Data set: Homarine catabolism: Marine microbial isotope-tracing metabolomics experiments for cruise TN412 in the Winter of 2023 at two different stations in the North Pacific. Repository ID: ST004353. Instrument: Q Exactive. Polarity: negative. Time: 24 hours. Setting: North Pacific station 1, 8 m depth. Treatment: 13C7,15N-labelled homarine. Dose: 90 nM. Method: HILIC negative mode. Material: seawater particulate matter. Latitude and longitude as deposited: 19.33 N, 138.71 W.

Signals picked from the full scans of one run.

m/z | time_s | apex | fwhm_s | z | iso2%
140.034 | 1432 | 5.9e4 | 19 | - | -
77.013 | 1432 | 4.4e4 | 13 | - | -
124.003 | 1432 | 4.2e4 | 7 | - | -
84.019 | 1433 | 2.8e5 | 58 | - | -
98.035 | 1433 | 2.8e5 | 52 | - | -
110.024 | 1433 | 2.6e5 | 22 | - | -
178.062 | 1433 | 2.2e5 | 57 | - | -
137.046 | 1433 | 2.0e5 | 36 | - | -
89.013 | 1433 | 1.9e5 | 26 | - | -
191.057 | 1433 | 1.7e5 | 58 | - | -
149.035 | 1433 | 1.7e5 | 22 | - | -
168.041 | 1433 | 1.6e5 | 32 | - | -
127.014 | 1433 | 1.4e5 | 15 | - | -
117.020 | 1433 | 1.3e5 | 11 | - | -
167.057 | 1433 | 1.1e5 | 13 | - | -
123.030 | 1433 | 1.0e5 | 28 | - | -
124.014 | 1433 | 9.1e4 | 9 | - | -
142.061 | 1433 | 7.6e4 | 17 | - | -
189.041 | 1433 | 7.5e4 | 48 | - | -
151.025 | 1433 | 7.4e4 | 15 | - | -
206.068 | 1433 | 7.4e4 | 10 | - | -
96.044 | 1433 | 7.2e4 | 56 | - | -
162.078 | 1433 | 6.5e4 | 47 | - | -
163.025 | 1433 | 6.4e4 | 8 | - | -
80.013 | 1433 | 6.0e4 | 22 | - | -
220.084 | 1433 | 4.9e4 | 27 | - | -
104.034 | 1433 | 4.7e4 | 11 | - | -
204.052 | 1433 | 4.7e4 | 4 | - | -
226.910 | 1433 | 4.2e4 | 23 | - | -
133.040 | 1434 | 2.8e5 | 49 | - | -
167.045 | 1434 | 1.1e5 | 27 | - | -
163.051 | 1434 | 7.4e4 | 19 | - | -
304.921 | 1434 | 6.1e4 | 18 | - | -
95.060 | 1434 | 5.7e4 | 53 | - | -
176.065 | 1434 | 4.3e4 | 4 | - | -
99.055 | 1434 | 7.4e4 | 29 | - | -
88.039 | 1434 | 5.8e4 | 15 | - | -
103.003 | 1434 | 5.7e4 | 15 | - | -
142.025 | 1434 | 5.0e4 | 23 | - | -
301.905 | 1435 | 5.6e4 | 9 | - | -
115.050 | 1436 | 1.0e5 | 41 | - | -
61.036 | 1436 | 7.0e4 | 6 | - | -
99.044 | 1436 | 4.4e4 | 7 | - | -
75.993 | 1437 | 3.9e5 | 29 | - | -
61.017 | 1437 | 2.1e5 | 7 | - | -
248.922 | 1437 | 7.3e4 | 9 | 2 | -
141.066 | 1437 | 6.5e4 | 26 | - | -
112.998 | 1437 | 6.1e4 | 18 | - | -
83.993 | 1437 | 5.2e4 | 7 | - | -
128.046 | 1437 | 4.8e4 | 28 | - | -
144.029 | 1437 | 4.7e4 | 13 | - | -
102.988 | 1437 | 4.3e4 | 12 | - | -
109.023 | 1437 | 4.3e4 | 19 | - | -
76.990 | 1438 | 4.5e5 | 35 | - | -
72.992 | 1438 | 3.3e5 | 31 | - | -
100.003 | 1438 | 2.7e5 | 23 | - | -
154.061 | 1438 | 2.0e5 | 42 | - | -
92.032 | 1438 | 1.5e5 | 27 | - | -
102.019 | 1438 | 1.3e5 | 39 | - | -
87.019 | 1438 | 1.3e5 | 30 | - | -
128.034 | 1438 | 1.3e5 | 30 | - | -
217.073 | 1438 | 1.1e5 | 56 | - | -
149.054 | 1438 | 1.0e5 | 31 | - | -
209.068 | 1438 | 9.0e4 | 21 | - | -
122.043 | 1438 | 8.1e4 | 11 | - | -
126.038 | 1438 | 7.8e4 | 17 | - | -
157.061 | 1438 | 7.7e4 | 6 | - | -
88.003 | 1438 | 7.6e4 | 27 | - | -
153.066 | 1438 | 6.4e4 | 28 | - | -
154.025 | 1438 | 5.9e4 | 43 | - | -
171.040 | 1438 | 5.5e4 | 8 | - | -
83.032 | 1438 | 5.0e4 | 20 | - | -
151.070 | 1438 | 4.8e4 | 6 | - | -
165.066 | 1438 | 4.6e4 | 20 | - | -
114.030 | 1438 | 4.4e4 | 20 | - | -
210.059 | 1439 | 1.3e5 | 19 | - | -
112.984 | 1439 | 5.0e4 | 7 | - | -
239.923 | 1440 | 9.8e4 | 11 | - | -
259.920 | 1440 | 9.6e4 | 13 | - | -
61.004 | 1440 | 7.0e4 | 17 | - | -
407.869 | 1440 | 5.7e4 | 8 | 2 | -
215.009 | 1440 | 5.7e4 | 10 | - | -
292.906 | 1442 | 1.0e5 | 11 | - | -
346.887 | 1442 | 5.6e4 | 6 | - | -
94.913 | 1442 | 5.5e4 | 6 | - | -
96.911 | 1442 | 5.0e4 | 7 | - | -
345.888 | 1443 | 1.2e5 | 12 | - | -
431.856 | 1443 | 6.8e4 | 8 | - | -
652.782 | 1443 | 5.5e4 | 5 | - | -
152.034 | 1443 | 5.0e4 | 18 | - | -
100.003 | 1444 | 2.2e5 | 4 | - | -
116.034 | 1444 | 1.1e5 | 28 | - | -
196.072 | 1444 | 6.1e4 | 27 | - | -
142.040 | 1444 | 5.7e4 | 5 | - | -
223.083 | 1444 | 4.9e4 | 9 | - | -
484.838 | 1445 | 1.1e5 | 6 | - | -
114.985 | 1445 | 1.0e5 | 18 | - | -
504.835 | 1445 | 9.6e4 | 11 | - | -
156.056 | 1445 | 4.4e4 | 5 | - | -
557.816 | 1446 | 1.0e5 | 7 | - | -
